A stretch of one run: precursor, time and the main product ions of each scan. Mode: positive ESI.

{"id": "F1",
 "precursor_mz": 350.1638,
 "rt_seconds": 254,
 "productMz": [93.072,137.059,161.005,175.110,179.001,197.016,207.139,208.124,215.032,236.088,241.165,283.134,334.066,350.167],
 "intensity": [19,73,36,30,62,32,100,17,28,20,19,15,14,33]}

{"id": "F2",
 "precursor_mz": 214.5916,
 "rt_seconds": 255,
 "productMz": [123.043,137.058,173.983,177.115,179.003,192.059,193.059,194.087,194.976,195.031,203.086,204.083,209.968,212.088],
 "intensity": [9,9,6,6,6,5,94,6,8,9,100,7,9,12]}

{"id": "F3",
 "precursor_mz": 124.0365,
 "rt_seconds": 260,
 "productMz": [99.951,109.028,124.036],
 "intensity": [11,7,100]}

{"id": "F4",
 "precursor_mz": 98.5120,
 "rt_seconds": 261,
 "productMz": [87.005,88.029,96.010,97.010],
 "intensity": [100,20,49,15]}

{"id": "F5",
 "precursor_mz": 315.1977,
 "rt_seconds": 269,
 "productMz": [128.062,149.057,149.080,171.086,187.111,188.125,199.114,213.127,215.148,227.144,269.194,270.903,279.057,315.199],
 "intensity": [6,7,6,9,43,15,8,8,6,13,11,6,6,100]}

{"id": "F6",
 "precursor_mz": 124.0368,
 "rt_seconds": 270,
 "productMz": [96.086,108.959,124.038],
 "intensity": [10,13,100]}

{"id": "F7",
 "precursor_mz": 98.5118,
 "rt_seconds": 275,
 "productMz": [76.021,77.998,82.064,87.003,88.019,96.009,96.993],
 "intensity": [10,17,9,48,8,100,8]}

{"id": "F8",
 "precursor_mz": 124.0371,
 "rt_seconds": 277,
 "productMz": [81.069,109.031,115.937,124.038],
 "intensity": [7,6,5,100]}

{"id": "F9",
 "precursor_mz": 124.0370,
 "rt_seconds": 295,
 "productMz": [84.069,112.952,113.961,124.037],
 "intensity": [12,6,8,100]}

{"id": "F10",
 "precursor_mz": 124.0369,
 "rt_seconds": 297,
 "productMz": [108.960,122.039,124.037],
 "intensity": [10,10,100]}

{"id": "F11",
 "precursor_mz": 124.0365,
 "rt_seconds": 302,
 "productMz": [78.031,105.035,107.046,107.066,112.039,124.037],
 "intensity": [7,6,7,12,10,100]}

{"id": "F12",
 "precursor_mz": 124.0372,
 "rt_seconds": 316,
 "productMz": [100.026,124.039],
 "intensity": [9,100]}

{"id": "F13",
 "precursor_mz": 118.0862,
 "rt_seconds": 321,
 "productMz": [94.942,118.085],
 "intensity": [4,100]}

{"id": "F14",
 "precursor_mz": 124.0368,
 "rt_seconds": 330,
 "productMz": [81.068,83.058,95.087,115.965,124.037],
 "intensity": [9,6,6,8,100]}

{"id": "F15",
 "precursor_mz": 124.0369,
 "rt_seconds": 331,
 "productMz": [94.032,113.963,117.957,124.039],
 "intensity": [30,15,8,100]}

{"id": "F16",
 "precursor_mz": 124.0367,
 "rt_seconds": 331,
 "productMz": [84.048,113.963,124.038],
 "intensity": [15,20,100]}

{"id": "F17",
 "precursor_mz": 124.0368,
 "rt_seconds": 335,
 "productMz": [123.069,124.013,124.039,124.086],
 "intensity": [9,7,58,100]}

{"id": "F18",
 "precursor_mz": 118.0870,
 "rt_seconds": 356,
 "productMz": [109.516,118.086],
 "intensity": [12,100]}

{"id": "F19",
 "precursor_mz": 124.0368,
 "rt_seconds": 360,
 "productMz": [80.049,124.038],
 "intensity": [41,100]}

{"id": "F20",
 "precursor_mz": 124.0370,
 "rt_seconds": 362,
 "productMz": [81.067,83.059,108.048,124.037],
 "intensity": [12,9,7,100]}

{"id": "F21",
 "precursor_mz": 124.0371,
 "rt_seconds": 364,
 "productMz": [80.049,83.062,124.038],
 "intensity": [6,19,100]}

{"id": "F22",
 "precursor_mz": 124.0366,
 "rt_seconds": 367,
 "productMz": [83.060,112.033,113.960,124.035],
 "intensity": [9,11,10,100]}

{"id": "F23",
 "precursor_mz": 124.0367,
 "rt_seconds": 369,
 "productMz": [83.066,90.949,100.941,108.945,124.038],
 "intensity": [25,32,9,26,100]}

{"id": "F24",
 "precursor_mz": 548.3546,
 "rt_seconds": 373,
 "productMz": [85.101,89.058,133.086,144.079,166.088,177.119,188.105,210.113,221.142,333.187,495.722,537.860,545.404,548.356],
 "intensity": [1,6,6,3,3,2,3,2,2,1,1,1,1,100]}

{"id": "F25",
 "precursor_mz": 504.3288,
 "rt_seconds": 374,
 "productMz": [80.052,85.100,89.059,133.087,144.079,155.097,177.112,188.106,201.028,223.154,232.129,333.191,469.254,504.327],
 "intensity": [7,4,14,17,5,4,7,3,3,3,3,3,3,100]}

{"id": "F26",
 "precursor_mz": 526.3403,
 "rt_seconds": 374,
 "productMz": [89.057,119.081,125.022,133.088,135.080,144.080,188.102,192.078,263.013,273.201,357.271,507.275,520.666,526.340],
 "intensity": [8,4,4,9,3,11,4,3,3,3,4,4,5,100]}

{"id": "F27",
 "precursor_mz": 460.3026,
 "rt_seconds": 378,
 "productMz": [85.101,89.058,110.073,111.073,124.081,133.069,133.084,135.096,229.074,355.191,377.221,457.356,458.295,460.301],
 "intensity": [4,4,4,5,4,6,11,4,5,4,5,5,4,100]}

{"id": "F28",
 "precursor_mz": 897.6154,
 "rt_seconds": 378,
 "productMz": [131.070,184.893,187.116,221.136,285.243,482.812,520.269,553.517,587.211,800.827,851.030,893.669,894.659,897.610],
 "intensity": [3,3,3,2,4,3,2,2,2,3,3,3,3,100]}

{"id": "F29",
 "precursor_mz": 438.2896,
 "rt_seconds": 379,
 "productMz": [89.062,133.091,137.143,142.087,144.075,165.129,201.156,232.126,249.069,309.186,402.244,413.258,435.780,438.285],
 "intensity": [9,7,4,5,8,4,6,4,5,4,5,4,6,100]}

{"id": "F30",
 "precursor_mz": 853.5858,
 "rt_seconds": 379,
 "productMz": [177.102,182.971,199.091,227.928,243.944,246.927,257.146,342.025,543.948,568.938,765.513,808.006,809.002,853.590],
 "intensity": [3,3,2,4,3,3,3,4,2,3,3,22,8,100]}

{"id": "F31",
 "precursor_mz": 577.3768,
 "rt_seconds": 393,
 "productMz": [89.058,133.089,134.089,136.084,177.114,188.109,210.116,232.126,338.264,437.261,511.355,574.897,575.575,577.375],
 "intensity": [12,6,4,4,4,6,4,3,4,5,4,5,3,100]}

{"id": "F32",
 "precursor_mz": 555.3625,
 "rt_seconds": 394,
 "productMz": [89.062,133.081,142.097,183.093,188.103,195.099,210.112,271.708,375.208,457.313,493.582,519.407,530.252,555.361],
 "intensity": [8,3,3,3,5,3,3,3,3,3,3,3,5,100]}

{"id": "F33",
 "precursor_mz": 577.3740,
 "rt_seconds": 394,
 "productMz": [133.086,134.088,146.108,149.057,157.049,166.089,188.102,208.105,315.233,377.244,385.269,403.292,439.749,577.377],
 "intensity": [5,6,6,5,5,5,16,5,5,5,8,5,5,100]}

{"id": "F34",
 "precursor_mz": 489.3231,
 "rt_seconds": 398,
 "productMz": [80.054,85.103,87.042,89.059,102.064,124.082,133.086,144.075,166.091,177.115,265.174,315.236,486.799,489.323],
 "intensity": [1,1,1,5,1,1,3,2,2,3,1,1,1,100]}

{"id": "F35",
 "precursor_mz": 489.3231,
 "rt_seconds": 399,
 "productMz": [89.056,133.084,144.078,166.092,177.108,232.129,467.297,478.334,485.362,486.320,486.368,486.855,487.332,489.322],
 "intensity": [2,2,1,4,1,2,1,3,2,2,2,1,1,100]}

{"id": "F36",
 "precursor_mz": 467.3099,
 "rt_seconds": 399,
 "productMz": [83.088,89.060,127.122,131.071,166.091,173.056,210.117,223.022,340.747,429.327,429.376,449.388,464.808,467.310],
 "intensity": [3,5,3,3,2,2,2,2,3,3,3,2,4,100]}

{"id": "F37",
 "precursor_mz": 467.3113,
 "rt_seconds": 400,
 "productMz": [89.060,155.100,166.091,175.097,177.110,188.105,210.117,221.139,289.161,351.202,428.361,464.305,465.308,467.309],
 "intensity": [2,1,3,2,2,1,1,1,1,3,2,1,1,100]}

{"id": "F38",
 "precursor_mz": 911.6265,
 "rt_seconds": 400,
 "productMz": [80.945,89.058,91.050,133.097,177.117,193.072,211.047,236.988,249.198,589.016,902.697,907.662,908.668,911.632],
 "intensity": [2,2,2,2,2,2,2,2,2,2,2,3,3,100]}

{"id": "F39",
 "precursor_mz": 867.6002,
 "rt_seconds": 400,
 "productMz": [177.113,179.101,221.139,271.144,279.856,413.095,546.448,550.390,732.240,825.066,846.638,857.412,865.190,867.602],
 "intensity": [1,1,1,1,1,1,1,1,1,1,2,1,1,100]}

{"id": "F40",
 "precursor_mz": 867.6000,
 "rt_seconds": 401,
 "productMz": [85.100,133.081,398.258,427.327,629.469,780.600,847.650,863.647,864.676,865.663,867.603],
 "intensity": [1,1,1,1,1,1,1,2,1,1,100]}

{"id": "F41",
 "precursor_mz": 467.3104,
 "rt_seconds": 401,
 "productMz": [120.055,123.081,149.090,163.072,203.099,297.130,324.189,333.191,372.306,399.276,420.784,428.368,463.244,467.310],
 "intensity": [7,8,9,8,6,6,7,7,8,8,7,6,7,100]}

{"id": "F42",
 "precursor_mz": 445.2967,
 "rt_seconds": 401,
 "productMz": [80.054,85.104,89.053,133.084,153.071,166.089,177.113,203.181,210.116,254.087,285.127,421.034,443.132,445.295],
 "intensity": [6,7,10,15,4,5,4,7,4,5,5,6,5,100]}

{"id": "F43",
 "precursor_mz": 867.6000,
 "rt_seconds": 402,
 "productMz": [89.060,135.083,199.060,214.071,221.105,267.118,292.996,353.188,410.084,655.363,863.652,864.617,865.333,867.600],
 "intensity": [1,1,1,1,2,1,2,1,1,1,3,2,2,100]}

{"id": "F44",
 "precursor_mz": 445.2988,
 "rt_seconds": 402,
 "productMz": [92.081,111.080,133.083,143.084,144.081,207.058,211.241,218.190,219.095,283.170,300.190,334.192,385.140,445.296],
 "intensity": [7,6,6,6,8,6,5,4,4,6,6,4,4,100]}

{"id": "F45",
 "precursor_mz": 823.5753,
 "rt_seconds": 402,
 "productMz": [89.060,203.003,802.595,819.616,820.622,821.233,823.578],
 "intensity": [1,1,1,2,2,1,100]}

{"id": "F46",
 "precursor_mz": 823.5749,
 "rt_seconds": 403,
 "productMz": [230.044,250.115,267.124,380.978,435.220,461.356,469.337,510.419,563.304,582.250,779.544,802.579,820.630,823.576],
 "intensity": [2,2,2,2,1,2,2,3,2,2,2,2,3,100]}

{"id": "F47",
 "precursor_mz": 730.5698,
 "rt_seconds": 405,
 "productMz": [89.058,89.073,117.092,133.083,177.112,299.297,343.322,369.060,397.247,503.312,625.485,713.538,714.530,730.578],
 "intensity": [33,17,25,33,54,21,34,16,14,22,19,63,26,100]}

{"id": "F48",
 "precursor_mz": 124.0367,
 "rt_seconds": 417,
 "productMz": [107.059,124.040],
 "intensity": [18,100]}

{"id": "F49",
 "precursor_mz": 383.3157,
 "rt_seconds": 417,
 "productMz": [123.041,124.039,135.078,213.031,219.104,248.917,284.816,311.155,359.242,360.827,383.313],
 "intensity": [17,6,10,8,8,13,13,5,7,9,100]}

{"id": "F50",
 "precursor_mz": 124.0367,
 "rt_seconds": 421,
 "productMz": [110.956,124.035],
 "intensity": [9,100]}

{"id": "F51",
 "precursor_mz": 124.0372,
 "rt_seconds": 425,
 "productMz": [123.090,124.036,124.086],
 "intensity": [8,54,100]}

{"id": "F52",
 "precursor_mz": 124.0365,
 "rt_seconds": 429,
 "productMz": [115.970,124.036],
 "intensity": [8,100]}

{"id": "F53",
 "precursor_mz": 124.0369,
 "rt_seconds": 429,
 "productMz": [83.060,124.037],
 "intensity": [10,100]}

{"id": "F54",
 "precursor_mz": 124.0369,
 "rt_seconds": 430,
 "productMz": [116.969,124.039],
 "intensity": [14,100]}

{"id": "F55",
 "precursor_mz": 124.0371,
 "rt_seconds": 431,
 "productMz": [107.061,124.036],
 "intensity": [13,100]}

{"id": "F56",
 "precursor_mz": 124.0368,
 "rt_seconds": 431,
 "productMz": [97.024,124.037],
 "intensity": [14,100]}

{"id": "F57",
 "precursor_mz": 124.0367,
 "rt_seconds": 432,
 "productMz": [83.068,124.039],
 "intensity": [23,100]}

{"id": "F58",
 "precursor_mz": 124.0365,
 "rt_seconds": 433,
 "productMz": [123.055,123.080,123.113,124.038,124.087],
 "intensity": [8,6,6,70,100]}

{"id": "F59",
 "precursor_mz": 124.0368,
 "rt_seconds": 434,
 "productMz": [79.516,124.039],
 "intensity": [6,100]}

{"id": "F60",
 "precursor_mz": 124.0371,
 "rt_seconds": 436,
 "productMz": [100.004,124.038],
 "intensity": [8,100]}

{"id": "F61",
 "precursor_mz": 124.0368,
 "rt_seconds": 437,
 "productMz": [92.948,124.038],
 "intensity": [6,100]}

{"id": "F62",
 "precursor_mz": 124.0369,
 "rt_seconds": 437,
 "productMz": [112.037,124.035],
 "intensity": [13,100]}

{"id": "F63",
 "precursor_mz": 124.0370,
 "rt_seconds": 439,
 "productMz": [96.046,124.038],
 "intensity": [14,100]}

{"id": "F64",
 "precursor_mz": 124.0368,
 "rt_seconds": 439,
 "productMz": [119.957,124.038],
 "intensity": [16,100]}

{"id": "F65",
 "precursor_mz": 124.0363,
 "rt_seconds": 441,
 "productMz": [123.959,124.038,124.085,124.124],
 "intensity": [5,25,100,3]}

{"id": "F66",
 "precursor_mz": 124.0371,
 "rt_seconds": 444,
 "productMz": [83.059,124.037],
 "intensity": [11,100]}

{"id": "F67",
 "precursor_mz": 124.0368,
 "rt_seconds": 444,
 "productMz": [83.064,84.080,96.053,99.948,124.038],
 "intensity": [16,4,12,5,100]}

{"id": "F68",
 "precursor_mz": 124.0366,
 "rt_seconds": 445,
 "productMz": [83.054,83.066,107.060,124.035],
 "intensity": [13,23,17,100]}

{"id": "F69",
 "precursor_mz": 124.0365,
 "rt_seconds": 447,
 "productMz": [123.079,124.036,124.086],
 "intensity": [12,18,100]}

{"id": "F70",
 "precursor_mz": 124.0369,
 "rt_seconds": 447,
 "productMz": [84.059,124.039],
 "intensity": [24,100]}

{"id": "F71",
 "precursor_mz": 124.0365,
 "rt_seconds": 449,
 "productMz": [81.043,83.059,124.038],
 "intensity": [42,54,100]}

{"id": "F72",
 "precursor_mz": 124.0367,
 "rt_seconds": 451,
 "productMz": [83.060,108.059,118.972,124.036],
 "intensity": [28,24,23,100]}

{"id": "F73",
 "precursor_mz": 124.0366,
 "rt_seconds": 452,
 "productMz": [107.065,124.037],
 "intensity": [47,100]}

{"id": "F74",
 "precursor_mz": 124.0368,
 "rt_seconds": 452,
 "productMz": [107.062,124.037],
 "intensity": [19,100]}

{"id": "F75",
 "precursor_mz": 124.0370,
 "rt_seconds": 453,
 "productMz": [83.058,112.051,124.037],
 "intensity": [11,16,100]}

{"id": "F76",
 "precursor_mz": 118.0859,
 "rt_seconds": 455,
 "productMz": [116.969,117.959,118.019,118.086],
 "intensity": [15,5,15,100]}

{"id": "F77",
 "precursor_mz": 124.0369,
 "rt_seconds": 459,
 "productMz": [123.053,123.091,123.963,124.038,124.087],
 "intensity": [3,10,7,33,100]}

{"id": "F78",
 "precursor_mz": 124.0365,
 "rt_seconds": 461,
 "productMz": [84.039,124.036],
 "intensity": [9,100]}

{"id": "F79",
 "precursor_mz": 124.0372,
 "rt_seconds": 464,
 "productMz": [83.056,124.036],
 "intensity": [8,100]}

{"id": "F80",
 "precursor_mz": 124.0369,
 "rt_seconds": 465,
 "productMz": [113.963,124.036],
 "intensity": [12,100]}

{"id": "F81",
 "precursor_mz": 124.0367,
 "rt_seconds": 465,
 "productMz": [108.073,124.038],
 "intensity": [12,100]}

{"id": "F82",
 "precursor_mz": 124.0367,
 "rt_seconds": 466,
 "productMz": [82.926,83.057,124.037],
 "intensity": [8,4,100]}

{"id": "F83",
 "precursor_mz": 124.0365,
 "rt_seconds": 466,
 "productMz": [123.090,123.858,124.038,124.087],
 "intensity": [8,3,30,100]}

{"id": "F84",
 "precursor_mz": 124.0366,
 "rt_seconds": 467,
 "productMz": [83.060,99.511,124.037],
 "intensity": [10,7,100]}

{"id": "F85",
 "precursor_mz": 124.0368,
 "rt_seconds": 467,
 "productMz": [82.948,95.065,124.038],
 "intensity": [12,19,100]}

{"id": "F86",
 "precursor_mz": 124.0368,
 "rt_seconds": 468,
 "productMz": [84.036,110.092,124.036],
 "intensity": [28,11,100]}

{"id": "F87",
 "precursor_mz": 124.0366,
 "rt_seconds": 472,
 "productMz": [123.086,124.037,124.087],
 "intensity": [12,30,100]}

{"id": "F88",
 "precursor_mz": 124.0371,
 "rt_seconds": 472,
 "productMz": [83.059,124.038],
 "intensity": [39,100]}

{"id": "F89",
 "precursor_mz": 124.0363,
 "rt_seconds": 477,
 "productMz": [116.974,124.038],
 "intensity": [15,100]}

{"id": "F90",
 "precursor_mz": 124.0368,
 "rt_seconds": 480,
 "productMz": [83.060,124.037],
 "intensity": [13,100]}

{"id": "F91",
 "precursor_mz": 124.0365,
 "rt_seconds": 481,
 "productMz": [100.946,124.036],
 "intensity": [11,100]}
